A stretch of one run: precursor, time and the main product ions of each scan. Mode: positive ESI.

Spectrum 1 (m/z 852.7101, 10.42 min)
117.093 10
163.111 5
177.112 12
183.211 9
233.174 8
237.180 7
239.150 6
280.238 5
283.261 100
284.263 20
848.584 7
849.539 7
850.583 8
852.706 39

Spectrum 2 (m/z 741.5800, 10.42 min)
91.054 6
131.079 6
177.124 5
240.093 6
309.277 8
319.107 5
344.289 5
453.302 6
544.490 6
615.425 6
671.428 6
738.610 5
739.554 14
741.584 100

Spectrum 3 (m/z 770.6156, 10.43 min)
107.086 6
119.086 6
199.168 8
213.167 6
260.235 10
293.210 9
337.101 9
377.194 7
411.357 14
412.366 8
714.531 7
767.605 8
768.542 8
770.618 100

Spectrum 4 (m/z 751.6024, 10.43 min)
93.071 12
95.086 9
137.089 8
221.186 12
303.246 9
309.281 14
310.255 8
311.291 19
339.248 7
349.199 7
412.453 7
748.498 10
749.578 14
751.594 100

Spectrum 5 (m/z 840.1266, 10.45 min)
115.073 88
117.091 77
175.133 100
215.145 49
227.201 49
233.173 44
262.194 62
273.188 43
465.345 38
563.373 37
737.506 40
836.718 50
837.549 42
837.714 41

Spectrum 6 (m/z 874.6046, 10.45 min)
117.090 35
157.122 52
159.139 28
215.146 46
244.163 33
447.295 32
505.331 31
679.463 27
737.491 27
871.121 61
871.624 80
872.121 49
872.596 35
874.601 100

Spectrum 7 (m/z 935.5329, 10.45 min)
97.068 10
128.088 7
134.093 8
163.070 7
193.135 8
194.188 7
261.182 9
391.255 8
418.802 8
507.401 7
932.770 11
933.639 17
933.760 7
935.539 100

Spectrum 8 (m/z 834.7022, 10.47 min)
135.116 3
161.083 3
183.202 4
309.278 100
310.279 24
311.295 4
315.287 4
634.574 3
830.062 4
830.548 5
830.653 3
831.547 3
831.633 3
834.704 26

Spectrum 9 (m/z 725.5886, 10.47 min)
117.091 11
175.132 16
199.171 10
233.174 9
284.265 17
389.249 14
438.284 11
447.294 20
456.311 8
505.334 12
563.373 11
621.420 11
723.540 9
725.591 100

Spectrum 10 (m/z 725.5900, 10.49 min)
117.093 11
157.122 9
233.172 10
283.263 9
380.240 9
389.254 17
409.259 9
447.293 14
467.313 16
505.336 17
563.383 10
621.416 12
679.458 9
725.587 100

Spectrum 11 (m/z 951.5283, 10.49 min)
107.090 4
115.078 4
179.173 4
307.263 4
411.123 4
596.275 4
737.507 4
874.614 5
875.626 6
895.457 5
949.461 4
949.551 24
949.647 9
951.526 100

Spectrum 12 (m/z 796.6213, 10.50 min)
123.114 8
125.097 12
153.092 7
165.129 8
199.165 9
227.200 79
228.207 12
353.272 8
513.364 8
663.462 9
793.539 12
793.589 17
794.597 26
796.630 100

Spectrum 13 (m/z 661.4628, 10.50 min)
109.101 11
215.131 9
251.125 10
311.291 9
365.150 12
379.262 10
489.349 9
491.777 10
644.456 9
658.454 17
658.505 11
659.436 13
659.509 9
661.463 100

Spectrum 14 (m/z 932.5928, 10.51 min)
169.122 18
393.003 22
395.022 61
396.025 16
411.018 41
413.032 76
414.032 17
467.083 31
469.098 100
523.147 18
525.158 70
526.161 27
581.221 29
655.295 15

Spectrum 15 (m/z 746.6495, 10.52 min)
261.183 5
283.182 6
283.261 6
309.278 100
310.276 13
311.287 22
312.294 9
397.381 5
678.601 5
742.604 7
743.549 11
743.589 12
744.559 5
746.639 7

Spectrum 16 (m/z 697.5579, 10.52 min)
161.125 4
179.106 4
197.027 4
259.171 4
313.216 4
387.248 9
388.248 4
399.241 4
495.401 5
612.389 4
630.545 4
695.491 9
695.537 17
697.556 100

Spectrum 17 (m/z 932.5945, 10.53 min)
393.013 13
395.024 61
411.020 17
413.034 100
414.037 13
467.082 12
469.097 57
470.101 16
523.146 13
525.159 52
526.159 20
581.221 13
655.298 16
711.356 19

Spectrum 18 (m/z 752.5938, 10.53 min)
167.068 5
177.109 3
227.200 100
228.200 14
255.235 4
303.171 3
311.291 7
365.139 4
409.377 3
457.311 4
749.510 5
749.541 6
749.646 4
750.548 7

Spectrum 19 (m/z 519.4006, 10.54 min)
105.067 7
109.105 7
204.073 5
233.115 7
235.130 100
236.133 26
249.138 5
255.232 8
267.292 5
325.255 5
453.348 5
477.361 5
517.386 7
519.407 36

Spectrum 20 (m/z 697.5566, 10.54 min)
199.160 5
217.154 4
220.103 6
227.132 4
245.148 4
261.151 5
262.256 4
311.286 4
387.250 8
399.233 4
399.306 6
678.595 5
695.542 16
697.556 100

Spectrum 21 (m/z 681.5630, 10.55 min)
121.067 4
199.168 14
233.073 6
267.117 8
283.258 5
284.268 5
337.102 26
343.228 4
365.136 100
366.138 32
445.235 5
679.502 9
679.551 6
681.563 93

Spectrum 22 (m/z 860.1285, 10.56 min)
99.079 19
115.077 19
117.089 33
159.138 34
175.130 29
186.122 45
233.175 100
234.176 24
291.217 48
349.258 18
367.269 20
407.295 31
857.659 63
858.574 56

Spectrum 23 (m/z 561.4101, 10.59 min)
90.980 4
143.113 4
173.130 4
224.141 5
275.123 7
275.156 4
276.128 4
277.144 10
279.161 4
325.203 5
327.328 4
559.511 42
559.573 6
561.408 100

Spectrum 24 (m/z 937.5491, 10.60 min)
307.262 3
395.023 5
396.025 2
413.035 4
414.037 3
469.093 2
470.102 1
525.154 4
526.166 2
581.220 1
712.351 1
767.408 2
935.532 13
937.550 100

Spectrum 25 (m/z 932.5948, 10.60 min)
395.024 93
396.034 12
413.034 100
414.036 10
431.047 10
469.096 61
470.098 19
525.157 68
581.223 21
599.230 11
655.302 25
711.354 32
841.495 18
842.509 10

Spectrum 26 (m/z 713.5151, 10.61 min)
117.090 6
198.138 6
221.141 8
227.197 12
243.211 6
271.233 5
374.307 5
400.258 6
645.432 5
680.463 6
710.570 9
711.491 11
711.582 7
713.523 100

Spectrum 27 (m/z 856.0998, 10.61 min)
87.045 71
117.089 49
157.121 62
175.131 62
215.162 44
233.172 81
291.216 41
852.712 100
853.573 47
853.643 70
853.730 77
854.123 32
854.584 44
856.087 100

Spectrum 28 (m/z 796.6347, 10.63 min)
179.151 7
207.135 6
217.076 6
227.127 7
243.115 7
311.284 12
327.204 7
793.560 8
793.623 7
794.486 25
794.542 15
794.589 8
794.988 31
796.631 100

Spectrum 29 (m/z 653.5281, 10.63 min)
278.245 4
279.085 4
282.277 4
311.296 4
337.104 100
337.276 5
338.108 19
339.107 6
365.130 4
401.229 10
411.360 4
651.445 5
651.514 10
653.529 50

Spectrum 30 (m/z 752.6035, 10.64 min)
149.062 6
227.200 17
289.124 11
309.278 12
311.287 21
325.290 8
411.364 8
607.453 8
749.581 14
750.464 25
750.511 21
750.579 8
750.956 23
752.610 100

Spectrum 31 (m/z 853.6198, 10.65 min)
117.090 96
157.121 100
175.131 76
215.161 40
229.139 57
233.174 70
258.160 52
283.263 60
291.214 50
377.250 44
395.266 45
850.699 39
851.701 51
853.627 86

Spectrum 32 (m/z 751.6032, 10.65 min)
217.118 5
227.196 4
283.172 6
309.279 12
310.278 9
311.269 5
311.295 5
395.294 3
613.478 4
641.439 3
749.526 9
749.573 9
749.675 4
751.603 100

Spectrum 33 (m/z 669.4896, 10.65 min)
227.195 6
228.202 8
311.290 5
312.299 5
325.207 4
327.191 4
365.135 6
367.138 3
387.249 4
411.358 3
485.324 3
667.488 6
667.554 8
669.491 100

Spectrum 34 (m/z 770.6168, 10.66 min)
149.100 10
174.139 5
177.108 5
199.174 7
284.268 14
285.264 6
293.133 6
411.358 9
513.388 5
514.409 6
767.534 12
767.589 7
768.597 15
770.617 100

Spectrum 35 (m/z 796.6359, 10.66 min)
111.080 6
157.125 6
239.236 6
279.239 7
309.286 17
310.275 8
311.290 17
312.306 7
365.134 6
699.476 6
794.518 17
794.579 15
794.984 30
796.627 100

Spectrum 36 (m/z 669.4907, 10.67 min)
95.084 3
228.205 6
229.202 3
311.300 6
325.196 11
365.134 11
387.246 5
389.203 4
413.268 3
415.218 3
666.555 3
667.484 4
667.544 5
669.485 100

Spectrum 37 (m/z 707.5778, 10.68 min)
221.134 6
227.199 14
311.293 21
312.310 8
365.134 93
366.137 37
367.148 11
397.385 6
480.280 6
551.386 7
590.045 7
704.519 8
705.479 9
707.572 100

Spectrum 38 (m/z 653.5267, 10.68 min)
133.099 5
153.091 8
311.291 5
337.103 100
338.106 25
339.111 7
343.229 4
369.233 7
401.228 7
411.356 6
650.493 7
651.498 4
651.537 4
653.529 51

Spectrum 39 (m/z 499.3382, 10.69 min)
93.073 10
135.129 9
153.081 6
154.093 6
221.190 6
243.088 5
243.128 5
244.137 5
261.104 5
308.076 5
407.175 8
473.435 5
496.402 5
499.342 100

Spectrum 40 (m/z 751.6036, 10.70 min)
137.134 4
177.104 3
185.186 3
207.138 3
227.200 3
309.277 13
310.279 7
311.301 6
337.102 3
713.541 3
749.508 4
749.548 5
749.606 5
751.602 100

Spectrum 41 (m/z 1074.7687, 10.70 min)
117.090 38
175.135 30
176.136 19
233.172 38
244.162 21
291.212 15
447.289 15
607.882 14
680.457 14
911.623 14
1071.797 59
1072.298 31
1072.800 49
1074.777 100

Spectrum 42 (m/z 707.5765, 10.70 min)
157.123 11
251.234 4
298.083 5
310.282 6
311.288 20
312.295 7
365.134 80
366.134 19
367.144 6
704.508 5
704.562 5
705.495 9
705.542 13
707.579 100

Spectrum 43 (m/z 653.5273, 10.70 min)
205.161 3
255.237 3
296.258 3
298.279 4
337.102 100
337.275 4
338.103 25
369.235 4
401.226 3
411.366 6
599.470 4
651.510 6
651.613 4
653.529 37

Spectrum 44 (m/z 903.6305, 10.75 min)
117.093 22
175.132 20
186.129 16
233.174 20
302.210 12
389.241 12
447.290 18
563.369 13
679.463 15
900.153 30
900.650 50
901.138 28
901.643 25
903.632 100

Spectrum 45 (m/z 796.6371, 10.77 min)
151.113 9
161.137 6
175.130 5
243.168 6
262.189 6
309.282 12
311.301 6
327.217 5
338.104 5
357.271 7
793.592 8
794.548 6
794.586 10
796.634 100

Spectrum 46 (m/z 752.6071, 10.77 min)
133.084 5
159.124 6
173.115 6
207.127 6
311.292 14
312.316 5
353.236 5
371.330 5
414.283 5
471.298 5
505.338 5
749.602 10
750.537 5
752.607 100

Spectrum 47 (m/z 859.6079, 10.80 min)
117.092 7
133.084 7
159.113 5
189.111 6
255.231 12
309.276 8
338.237 7
403.285 5
855.651 26
856.647 12
856.678 15
857.586 6
857.652 20
859.608 100

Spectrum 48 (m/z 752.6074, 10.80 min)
177.115 8
227.199 6
283.258 8
309.279 9
312.293 15
329.163 5
331.227 6
455.317 6
482.371 6
487.342 5
749.576 6
750.541 8
750.605 13
752.606 100

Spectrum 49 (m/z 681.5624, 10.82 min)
151.109 2
249.148 2
283.260 6
284.267 3
337.102 27
337.203 2
338.103 3
365.136 52
366.139 13
367.146 4
385.176 2
679.484 3
679.547 12
681.561 100

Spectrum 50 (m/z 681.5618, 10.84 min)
172.124 3
239.171 4
267.116 3
283.263 4
284.262 3
337.067 3
337.105 30
338.107 6
365.135 75
366.138 17
401.234 5
678.453 5
679.550 10
681.563 100

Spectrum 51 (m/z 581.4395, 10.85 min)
107.087 6
168.132 6
177.142 5
208.125 5
259.191 6
275.261 5
282.278 8
299.159 53
300.163 7
301.176 5
327.187 5
579.442 5
579.495 14
581.437 100

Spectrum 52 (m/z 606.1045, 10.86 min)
115.075 78
117.090 71
157.123 40
175.130 100
233.172 60
291.216 42
389.247 91
445.275 38
447.293 94
505.332 75
563.375 57
564.387 42
603.413 39
603.452 88

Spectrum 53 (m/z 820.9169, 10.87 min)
119.052 57
133.086 81
147.045 44
163.080 81
177.112 41
207.103 100
233.119 18
251.131 31
252.132 19
313.168 17
425.257 25
817.579 59
818.589 38
820.926 23

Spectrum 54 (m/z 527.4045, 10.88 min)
111.042 7
121.105 7
160.086 10
243.134 100
243.183 5
244.134 36
269.149 5
273.150 5
320.223 5
504.317 5
525.294 8
525.365 16
525.424 10
527.402 62

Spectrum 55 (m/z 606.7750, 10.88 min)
117.090 86
175.130 46
233.174 79
313.199 29
331.215 29
389.249 100
390.255 35
438.283 28
447.293 90
448.293 32
505.330 82
506.335 40
563.373 62
603.454 44

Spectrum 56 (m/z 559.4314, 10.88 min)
123.043 3
229.150 2
255.168 3
259.099 2
261.143 7
262.149 3
275.160 100
276.162 18
276.211 2
285.177 3
303.185 7
411.368 3
557.483 2
559.428 12

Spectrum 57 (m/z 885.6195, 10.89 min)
115.078 31
117.092 76
157.122 64
175.131 72
200.120 40
233.171 36
291.215 24
349.260 20
882.689 37
883.136 32
883.577 28
883.633 41
883.693 36
885.621 100

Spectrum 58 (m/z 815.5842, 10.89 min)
133.085 7
233.174 9
255.229 9
294.235 8
499.375 7
634.575 22
635.581 19
652.591 10
653.589 6
811.626 20
812.629 15
813.470 7
813.629 57
815.584 100

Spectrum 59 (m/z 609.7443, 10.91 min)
175.132 25
186.122 29
233.176 27
313.199 35
331.207 36
389.247 57
438.285 22
447.290 49
467.307 28
503.317 31
505.335 59
563.375 27
607.469 31
609.747 100

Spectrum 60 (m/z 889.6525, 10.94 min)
117.090 42
157.121 26
175.133 61
233.171 59
291.215 30
407.299 26
447.289 31
885.617 25
886.113 35
886.628 25
886.696 30
887.595 100
888.105 87
889.655 58

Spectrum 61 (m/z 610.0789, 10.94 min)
117.089 62
157.122 34
175.132 53
331.214 27
389.247 49
447.293 67
503.313 30
505.336 73
506.336 28
563.379 45
564.378 29
607.463 79
608.482 35
610.079 100

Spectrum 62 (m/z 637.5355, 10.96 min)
153.089 4
167.105 7
171.108 3
185.110 3
217.196 4
283.261 4
284.262 8
325.196 26
337.103 17
338.112 5
385.232 6
634.554 3
635.510 9
637.533 100

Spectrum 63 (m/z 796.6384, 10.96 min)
107.080 12
207.102 14
227.200 95
228.203 30
243.207 10
309.271 13
310.278 12
337.103 35
483.383 34
484.388 11
793.601 13
794.602 10
794.637 22
796.635 100

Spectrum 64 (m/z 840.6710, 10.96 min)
177.114 9
227.198 100
228.204 14
271.238 9
310.279 14
311.283 10
315.292 11
365.142 13
505.329 7
621.417 7
662.612 7
836.621 17
837.632 13
840.664 66

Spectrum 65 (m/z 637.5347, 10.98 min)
136.176 5
281.134 4
283.267 4
284.274 5
301.175 4
309.287 5
311.190 5
311.293 5
325.198 19
326.195 5
337.108 10
385.224 5
635.507 9
637.534 100

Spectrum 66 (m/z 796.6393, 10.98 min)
227.139 17
227.197 68
228.203 10
283.262 9
310.280 9
311.282 8
337.113 15
389.201 7
483.375 20
484.377 9
793.521 8
793.598 14
794.619 11
796.636 100

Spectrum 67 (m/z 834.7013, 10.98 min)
159.114 8
177.113 10
309.277 100
310.284 35
629.449 11
634.570 8
652.585 9
764.561 62
765.564 26
766.571 11
831.583 18
831.677 8
832.604 10
832.677 11

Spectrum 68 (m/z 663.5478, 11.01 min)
193.121 5
207.141 9
227.199 5
233.070 10
255.225 5
311.292 18
325.194 14
365.128 15
385.251 6
507.669 6
660.481 8
661.447 13
661.490 17
663.548 100

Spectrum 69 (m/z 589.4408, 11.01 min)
174.095 8
199.171 18
207.137 7
283.259 11
303.152 11
305.170 100
306.178 20
307.053 7
445.354 7
586.454 10
587.434 23
587.539 18
587.582 8
589.434 27

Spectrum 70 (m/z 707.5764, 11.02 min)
227.202 6
255.227 2
292.199 2
309.283 5
310.278 5
311.294 9
312.291 3
361.244 2
365.135 39
366.137 8
704.521 2
704.550 3
705.519 4
707.578 100

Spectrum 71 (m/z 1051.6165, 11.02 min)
339.296 3
583.156 3
584.178 4
585.184 5
639.224 3
653.347 3
695.275 3
696.296 3
826.416 3
845.781 3
903.621 3
1047.763 3
1049.597 34
1051.617 100

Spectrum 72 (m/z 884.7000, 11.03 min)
115.074 12
157.118 9
221.139 9
227.199 100
228.201 21
233.175 21
271.219 10
283.263 10
292.232 8
649.399 13
880.724 8
881.681 10
882.671 10
884.705 30

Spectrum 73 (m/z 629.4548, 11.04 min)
118.140 11
233.074 64
234.078 16
283.263 100
307.262 12
317.170 22
319.189 24
326.203 14
343.185 15
345.197 16
347.218 11
627.463 12
627.508 14
629.458 36

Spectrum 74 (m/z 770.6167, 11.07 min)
95.089 6
161.121 7
259.205 6
260.242 16
283.243 6
309.280 6
331.181 9
704.629 8
766.589 10
766.659 13
767.524 15
767.603 71
768.606 44
770.619 100

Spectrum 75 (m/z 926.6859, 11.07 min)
117.089 29
157.122 25
175.132 32
186.125 23
233.176 27
291.212 23
302.205 43
407.307 28
737.495 29
795.543 22
922.012 39
923.026 21
924.675 26
926.683 100

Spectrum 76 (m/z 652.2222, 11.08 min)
236.169 2
255.230 4
337.103 100
337.185 3
338.107 23
339.111 4
371.257 3
409.292 2
535.385 2
649.490 2
649.544 3
649.779 3
650.258 2
650.469 3

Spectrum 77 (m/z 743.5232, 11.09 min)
117.091 18
175.131 11
233.174 13
309.277 100
310.279 11
389.246 9
467.318 8
505.337 12
544.507 9
562.516 15
679.462 10
724.572 11
737.499 10
741.544 11

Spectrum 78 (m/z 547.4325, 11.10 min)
105.069 6
165.048 7
186.122 6
199.164 9
227.137 8
233.115 26
234.128 9
235.093 7
235.132 100
236.133 36
241.222 6
262.147 12
337.111 14
545.417 14

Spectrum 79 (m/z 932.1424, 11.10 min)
117.090 22
157.122 27
175.136 22
233.174 35
273.189 23
331.226 28
447.289 24
563.377 27
928.715 22
929.165 80
929.665 68
930.167 31
930.639 65
932.141 100

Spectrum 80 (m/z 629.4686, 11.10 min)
151.109 12
233.076 43
283.261 100
307.267 14
319.188 32
325.202 12
345.203 12
389.249 18
447.298 26
505.331 14
506.332 15
563.376 16
627.463 16
629.467 42

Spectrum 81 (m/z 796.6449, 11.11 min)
117.090 5
133.086 8
227.199 100
228.201 19
271.224 5
283.259 11
284.277 4
309.282 4
310.274 6
349.261 4
629.455 5
753.594 5
793.578 4
796.640 67

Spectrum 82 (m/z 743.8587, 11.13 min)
175.132 16
215.145 18
262.252 9
309.278 100
310.281 19
447.293 13
544.509 11
562.514 11
679.471 13
724.566 10
737.499 11
740.541 9
741.524 13
741.586 13

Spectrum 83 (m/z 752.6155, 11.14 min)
133.086 4
173.102 3
227.200 100
228.201 15
229.209 5
283.264 3
311.287 3
403.296 3
412.364 3
748.614 3
749.567 6
749.660 4
750.594 3
752.613 85

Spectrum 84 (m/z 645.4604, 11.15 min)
161.092 12
233.078 37
281.244 14
283.261 35
333.172 15
337.106 14
345.164 12
359.219 17
361.229 22
409.257 11
443.344 11
642.508 14
643.486 44
645.458 100

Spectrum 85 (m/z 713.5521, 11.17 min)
107.087 5
158.963 5
227.201 15
229.204 8
238.157 6
323.257 47
429.260 8
645.453 12
709.586 7
710.603 18
710.655 6
711.521 12
711.581 13
713.555 100

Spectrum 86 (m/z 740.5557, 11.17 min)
117.092 56
157.119 58
175.131 51
215.143 30
233.172 100
267.171 33
389.248 30
409.264 29
447.291 74
505.329 37
562.521 45
563.372 65
679.453 53
737.516 43

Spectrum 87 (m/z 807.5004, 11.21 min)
283.264 6
337.104 38
338.108 4
381.259 4
493.385 100
494.388 28
495.390 4

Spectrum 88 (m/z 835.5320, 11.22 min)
133.083 2
309.275 9
365.133 71
366.141 16
367.142 3
381.258 4
493.385 100
494.391 27
495.391 6
832.640 2
833.685 2

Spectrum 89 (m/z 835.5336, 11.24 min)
227.200 3
309.275 13
365.135 79
366.137 16
381.259 6
493.384 100
494.389 48
495.388 5
764.566 3
832.638 3
832.685 3
833.592 4
833.626 3
833.690 6

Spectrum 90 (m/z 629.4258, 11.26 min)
117.089 22
233.174 27
283.261 100
307.259 16
331.204 17
389.249 24
409.263 16
447.290 46
467.307 19
505.334 34
563.374 28
621.418 32
622.420 17
629.427 75

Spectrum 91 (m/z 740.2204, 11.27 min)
117.092 63
157.121 50
175.131 100
227.200 41
233.176 75
244.165 59
255.230 41
397.376 34
447.293 56
505.332 39
563.379 50
621.403 35
737.506 47
737.585 43

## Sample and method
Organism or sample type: Homo sapiens
Mass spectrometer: maXis
Study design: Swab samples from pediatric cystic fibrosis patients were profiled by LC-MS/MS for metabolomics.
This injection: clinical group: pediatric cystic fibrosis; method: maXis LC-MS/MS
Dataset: Pediatric CF samples
Repository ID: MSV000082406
